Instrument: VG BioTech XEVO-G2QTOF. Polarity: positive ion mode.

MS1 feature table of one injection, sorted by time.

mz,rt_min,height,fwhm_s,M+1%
418.244,9.00,1.6e2,4,-
499.322,9.01,3.5e2,3,-
186.984,9.01,2.4e2,1,-
297.245,9.01,1.9e2,3,-
163.034,9.01,1.6e2,2,-
583.218,9.02,2.0e2,2,-
451.253,9.02,1.9e2,5,-
922.562,9.02,1.7e2,3,-
470.274,9.02,4.4e2,2,-
90.506,9.02,4.2e2,2,-
492.219,9.03,1.9e2,4,-
437.262,9.03,1.7e2,4,-
470.292,9.04,7.0e2,8,-
417.243,9.04,4.7e2,4,-
484.303,9.04,2.1e2,4,-
558.354,9.04,2.0e2,2,-
436.251,9.04,4.0e2,3,15
130.050,9.04,2.5e2,3,-
498.321,9.05,9.6e2,6,-
491.220,9.05,7.7e2,4,27
224.164,9.05,4.3e2,25,-
473.368,9.05,2.3e2,8,-
223.987,9.05,2.0e2,2,-
417.238,9.06,4.6e2,2,-
491.371,9.06,2.4e2,5,-
121.061,9.06,1.6e2,6,-
153.125,9.07,1.6e2,7,-
110.018,9.08,2.8e2,3,-
491.383,9.08,2.4e2,5,-
547.340,9.08,2.3e2,10,-
509.387,9.08,2.1e2,2,-
410.196,9.08,1.6e2,4,-
554.442,9.09,2.5e2,3,-
284.340,9.10,2.9e2,8,-
547.351,9.10,2.6e2,5,-
548.347,9.10,1.4e2,5,-
288.632,9.13,9.8e2,5,26
240.101,9.13,6.2e2,4,-
549.296,9.13,4.8e2,3,-
271.660,9.13,4.7e2,7,-
284.331,9.13,4.0e2,7,-
112.517,9.13,1.8e2,7,-
184.073,9.15,6.8e2,5,-
548.307,9.15,6.4e2,4,-
548.799,9.15,3.7e2,3,-
289.628,9.15,3.4e2,5,-
431.319,9.15,1.5e2,7,-
412.208,9.15,7.2e2,6,-
190.958,9.15,1.5e2,8,-
453.253,9.16,3.5e2,6,-
200.199,9.16,2.8e2,3,-
545.795,9.16,1.6e2,5,-
554.279,9.18,1.0e3,8,-
279.222,9.18,3.3e2,6,-
547.301,9.18,2.1e2,5,-
279.231,9.19,5.1e2,8,-
269.149,9.19,3.7e2,4,-
546.293,9.19,2.8e2,5,100
309.212,9.19,2.1e2,10,-
158.960,9.19,1.8e2,8,-
116.070,9.19,1.6e2,4,-
556.274,9.19,1.4e2,4,-
243.210,9.21,9.0e2,5,-
286.123,9.21,4.8e2,7,38
537.293,9.21,2.0e2,7,-
188.959,9.21,1.7e2,8,-
123.117,9.21,1.6e2,5,-
163.148,9.21,1.6e2,3,-
543.287,9.22,3.9e2,4,96
537.305,9.22,3.1e2,8,-
571.247,9.22,2.2e2,5,-
269.177,9.22,2.1e2,8,-
545.284,9.22,1.9e2,5,-
91.501,9.22,1.6e2,7,-
130.048,9.22,1.6e2,7,-
534.333,9.22,1.4e2,6,-
153.127,9.22,1.4e2,5,-
287.123,9.23,2.2e2,7,-
255.233,9.23,1.9e2,8,-
195.994,9.23,1.7e2,8,-
186.977,9.24,2.2e2,4,-
186.984,9.27,1.9e2,8,-
521.221,9.27,1.6e2,6,-
190.960,9.28,1.8e2,5,-
156.991,9.28,1.4e2,6,-
281.250,9.28,1.3e2,8,-
130.050,9.29,1.7e2,5,-
447.248,9.29,1.6e2,5,-
479.293,9.29,7.6e2,6,24
275.200,9.29,2.2e2,3,-
135.079,9.29,2.0e2,5,-
90.504,9.30,4.4e2,2,-
483.273,9.30,2.0e2,3,-
412.207,9.32,2.6e2,4,-
186.982,9.32,2.5e2,8,-
290.609,9.32,1.8e2,3,-
508.337,9.32,1.6e2,8,-
452.240,9.33,2.8e2,4,-
156.984,9.33,1.4e2,3,-
288.632,9.34,2.6e2,3,-
522.360,9.34,2.3e2,7,-
149.928,9.34,1.6e2,4,-
447.257,9.34,1.3e2,5,-
554.436,9.34,1.3e2,11,-
169.081,9.34,1.9e2,5,-
506.315,9.34,1.4e2,1,-
131.533,9.35,2.2e2,6,-
452.236,9.35,1.7e2,4,-
261.220,9.36,6.0e2,5,-
553.273,9.36,5.3e2,5,-
326.376,9.36,4.4e2,5,-
509.386,9.36,2.3e2,5,-
287.125,9.36,1.5e2,7,-
673.213,9.38,1.5e2,5,-
335.255,9.38,1.5e2,6,-
163.038,9.40,2.2e2,19,-
91.506,9.40,2.1e2,5,-
135.081,9.40,1.6e2,4,-
290.611,9.40,1.4e2,4,-
173.131,9.40,1.3e2,8,-
169.086,9.41,3.4e2,7,-
141.983,9.41,2.6e2,7,-
186.976,9.41,2.1e2,4,-
190.958,9.41,1.7e2,5,-
297.244,9.41,1.4e2,5,-
217.160,9.42,3.4e2,3,-
623.247,9.42,4.0e2,5,44
203.182,9.42,3.3e2,3,-
447.242,9.42,2.0e2,3,-
199.153,9.42,1.7e2,3,-
277.214,9.42,1.5e2,3,-
176.092,9.43,2.0e2,5,-
148.058,9.43,1.8e2,7,-
116.069,9.43,1.5e2,9,-
112.518,9.43,3.2e2,2,-
199.147,9.43,2.6e2,2,-
142.123,9.43,2.6e2,2,-
235.169,9.44,2.4e2,9,-
261.218,9.44,1.6e2,2,-
224.161,9.44,3.6e2,3,-
121.065,9.44,1.9e2,8,-
281.248,9.44,1.6e2,6,-
255.241,9.44,1.5e2,2,-
313.274,9.45,3.8e2,2,-
279.233,9.45,2.1e2,9,-
91.503,9.45,1.6e2,2,-
140.996,9.45,1.6e2,7,-
465.267,9.46,2.2e2,5,-
156.990,9.46,1.8e2,3,-
689.204,9.47,2.5e2,5,-
556.452,9.47,2.1e2,2,-
457.375,9.47,1.6e2,4,-
449.326,9.47,2.2e2,2,-
469.260,9.47,2.1e2,1,-
457.365,9.47,1.3e2,3,-
158.959,9.47,2.6e2,2,-
255.235,9.47,1.8e2,3,-
353.273,9.47,1.6e2,3,-
147.931,9.47,1.4e2,3,-
475.377,9.48,3.4e2,5,-
219.171,9.48,2.6e2,2,-
431.312,9.48,2.0e2,5,-
176.089,9.48,1.4e2,2,-
203.177,9.48,3.2e2,2,-
140.994,9.48,1.9e2,2,-
158.002,9.48,1.8e2,1,-
171.151,9.48,1.5e2,2,-
689.220,9.49,3.9e2,2,-
705.221,9.49,3.0e2,2,-
549.361,9.49,2.1e2,1,-
707.224,9.49,1.6e2,4,-
90.505,9.49,5.0e2,7,-
706.208,9.49,2.5e2,2,-
520.346,9.49,3.1e2,2,-
475.393,9.49,1.9e2,2,-
494.397,9.49,1.6e2,3,-
284.915,9.49,1.3e2,3,-
158.963,9.50,2.0e2,2,-
182.959,9.50,1.7e2,1,-
556.457,9.50,1.6e2,4,-
701.238,9.50,1.6e2,4,-
135.079,9.50,1.3e2,5,-
705.200,9.50,2.7e2,1,-
493.392,9.50,2.0e2,1,-
281.248,9.50,2.0e2,7,-
723.199,9.50,1.6e2,4,-
116.069,9.50,1.6e2,1,-
203.179,9.50,1.6e2,1,-
151.036,9.50,1.5e2,1,-
85.077,9.51,1.5e2,2,-
158.984,9.51,1.5e2,1,-
169.084,9.51,3.1e2,6,-
532.327,9.51,2.4e2,1,-
131.533,9.51,1.5e2,6,-
520.340,9.52,2.2e2,1,-
91.505,9.52,2.1e2,3,-
149.929,9.52,1.5e2,1,-
447.252,9.52,1.3e2,2,-
669.260,9.52,2.0e2,1,-
689.213,9.52,1.9e2,1,-
148.059,9.52,1.6e2,2,-
188.955,9.53,1.9e2,5,-
163.036,9.53,1.4e2,5,-
184.985,9.53,6.6e2,7,-
153.125,9.53,1.5e2,1,-
112.521,9.53,2.9e2,4,-
280.233,9.53,2.3e2,1,-
312.254,9.53,2.0e2,2,-
224.164,9.54,4.7e2,6,-
142.123,9.54,3.0e2,5,-
140.998,9.54,1.6e2,5,-
389.202,9.54,1.4e2,4,-
509.387,9.54,4.1e2,2,-
554.452,9.54,3.6e2,1,-
158.960,9.54,2.6e2,5,-
473.369,9.54,2.1e2,4,-
279.231,9.55,7.3e2,5,-
526.404,9.55,4.1e2,5,-
186.979,9.55,2.5e2,2,-
473.362,9.55,2.5e2,5,-
113.013,9.55,2.1e2,3,-
474.360,9.55,1.4e2,4,-
279.237,9.55,4.3e2,4,-
509.374,9.55,3.9e2,4,-
555.433,9.55,2.3e2,3,-
465.270,9.55,1.6e2,4,-
491.373,9.58,5.4e2,5,36
526.417,9.58,5.0e2,5,-
548.337,9.58,2.0e2,2,-
510.387,9.58,1.9e2,4,-
158.004,9.58,1.8e2,5,-
475.386,9.58,1.8e2,3,-
237.227,9.58,1.4e2,2,-
509.394,9.58,3.3e2,4,-
130.049,9.58,2.7e2,8,-
91.502,9.58,2.2e2,11,-
139.983,9.58,1.9e2,3,-
329.266,9.58,1.8e2,3,-
554.444,9.58,5.8e2,5,-
521.291,9.58,2.3e2,4,-
121.064,9.58,1.8e2,3,-
465.256,9.58,1.5e2,4,-
241.215,9.58,1.4e2,1,-
547.341,9.59,6.7e2,3,-
511.398,9.59,2.2e2,4,43
355.411,9.59,2.1e2,2,-
549.349,9.59,2.0e2,3,-
116.067,9.59,1.7e2,2,-
457.370,9.59,1.5e2,2,-
500.363,9.59,1.4e2,3,-
520.331,9.59,1.3e2,3,-
431.324,9.59,1.8e2,3,-
147.931,9.59,1.7e2,2,-
138.056,9.59,1.5e2,1,-
94.045,9.60,2.6e2,2,-
128.104,9.60,2.0e2,1,-
527.413,9.60,1.8e2,6,-
431.312,9.60,1.7e2,2,-
151.037,9.60,1.5e2,4,-
290.614,9.60,1.3e2,5,-
157.998,9.60,1.9e2,1,-
224.166,9.61,5.4e2,1,22
111.521,9.61,5.3e2,7,-
121.067,9.61,1.9e2,1,-
526.393,9.61,1.9e2,1,-
511.391,9.61,1.5e2,2,-
281.253,9.61,1.5e2,2,-
182.957,9.61,1.5e2,3,-
496.332,9.61,7.0e2,1,39
354.408,9.61,6.2e2,6,-
547.334,9.61,5.0e2,2,-
223.988,9.61,2.6e2,4,-
110.017,9.61,1.6e2,3,-
496.341,9.62,7.2e2,4,37
203.178,9.62,5.3e2,5,-
169.084,9.62,3.4e2,3,-
365.272,9.62,1.6e2,2,-
284.911,9.62,1.5e2,4,-
176.091,9.62,1.5e2,5,-
224.162,9.63,4.4e2,1,-
110.021,9.63,2.2e2,1,-
555.450,9.63,1.4e2,4,-
158.003,9.64,1.7e2,2,-
140.994,9.64,2.3e2,2,-
147.930,9.64,1.8e2,2,-
147.116,9.64,1.6e2,3,-
251.140,9.64,1.3e2,1,-
255.226,9.64,2.6e2,1,-
169.086,9.65,3.1e2,3,-
141.984,9.65,2.2e2,2,-
153.127,9.65,1.3e2,3,-
176.089,9.65,1.3e2,1,-
186.978,9.66,3.0e2,3,-
130.055,9.66,1.9e2,1,-
225.164,9.66,1.4e2,1,-
267.176,9.66,3.8e2,3,-
483.328,9.66,3.1e2,5,-
142.122,9.66,2.3e2,4,-
141.979,9.66,2.0e2,2,-
151.035,9.66,1.6e2,2,-
156.992,9.66,2.0e2,2,-
554.453,9.66,2.0e2,2,-
335.261,9.67,3.5e2,2,-
475.233,9.67,3.0e2,4,-
279.226,9.67,2.4e2,2,-
190.957,9.67,2.0e2,1,-
482.326,9.67,6.0e2,4,-
148.060,9.67,2.3e2,3,-
128.108,9.67,2.2e2,2,-
188.960,9.67,2.1e2,4,-
101.070,9.67,1.4e2,2,-
475.216,9.68,3.3e2,2,-
130.046,9.68,2.6e2,1,-
475.221,9.68,4.7e2,3,50
224.165,9.68,4.6e2,3,-
186.982,9.68,3.5e2,2,-
510.393,9.68,1.6e2,3,-
135.082,9.68,1.6e2,6,-
269.192,9.68,3.3e2,5,-
139.983,9.68,2.6e2,2,-
121.063,9.68,1.5e2,5,-
454.291,9.69,5.2e2,3,-
354.414,9.69,4.1e2,3,-
223.988,9.69,1.8e2,2,-
549.341,9.69,1.4e2,2,-
437.267,9.69,8.9e2,3,24
419.258,9.69,6.7e2,4,-
90.507,9.69,3.5e2,4,-
116.070,9.69,1.4e2,3,-
114.017,9.69,1.3e2,4,-
537.333,9.69,1.3e2,3,-
509.379,9.70,3.4e2,2,-
420.268,9.70,1.9e2,1,-
267.174,9.70,2.6e2,1,-
473.365,9.70,2.5e2,4,-
468.316,9.70,2.0e2,2,-
224.161,9.71,3.8e2,3,-
130.048,9.71,2.1e2,5,-
531.361,9.71,1.7e2,1,-
255.231,9.71,3.0e2,4,-
141.979,9.71,1.7e2,3,-
109.101,9.71,1.3e2,1,-
454.298,9.72,3.6e2,1,-
554.449,9.72,2.9e2,3,-
269.190,9.72,1.4e2,3,-
142.119,9.72,3.0e2,3,-
438.272,9.72,2.2e2,3,-
90.506,9.72,5.2e2,3,-
335.255,9.72,3.4e2,4,-
223.992,9.72,2.2e2,2,-
116.073,9.72,1.6e2,2,-
112.518,9.75,3.3e2,4,-
482.333,9.75,3.0e2,2,-
121.065,9.75,2.4e2,4,-
94.044,9.75,1.9e2,4,-
158.961,9.75,1.8e2,5,-
158.001,9.75,1.6e2,3,-
102.034,9.75,1.4e2,3,-
509.391,9.75,2.4e2,4,-
141.983,9.75,2.3e2,5,-
255.227,9.75,2.3e2,2,-
548.350,9.75,1.4e2,2,-
595.292,9.76,2.1e2,3,-
130.053,9.76,1.5e2,2,-
547.330,9.76,1.3e2,3,-
186.982,9.76,3.2e2,3,-
703.225,9.76,1.9e2,4,59
283.265,9.76,1.7e2,2,-
532.331,9.77,2.2e2,1,-
142.124,9.77,3.4e2,9,-
311.250,9.77,3.0e2,2,-
85.076,9.77,1.7e2,1,-
113.017,9.77,3.5e2,5,-
255.236,9.77,3.0e2,2,-
311.265,9.77,2.3e2,2,-
140.995,9.77,1.7e2,5,-
203.179,9.78,6.3e2,4,-
186.978,9.78,2.5e2,2,-
131.534,9.78,2.2e2,3,-
169.085,9.79,3.8e2,3,-
311.255,9.79,3.1e2,3,-
284.912,9.79,1.7e2,4,-
295.224,9.79,1.5e2,1,-
454.295,9.79,4.7e2,5,35
674.206,9.79,2.8e2,2,-
135.082,9.79,1.5e2,3,-
91.504,9.79,2.1e2,8,-
156.992,9.80,2.9e2,6,-
689.193,9.80,2.4e2,2,-
674.219,9.80,1.9e2,2,-
354.411,9.80,1.9e2,3,-
653.269,9.80,1.4e2,2,-
224.164,9.80,3.8e2,1,-
186.982,9.80,3.1e2,1,-
169.082,9.80,3.0e2,3,-
121.062,9.80,1.6e2,1,-
141.987,9.80,1.5e2,5,-
205.192,9.80,1.3e2,2,-
454.290,9.81,5.1e2,3,-
219.174,9.81,2.1e2,6,-
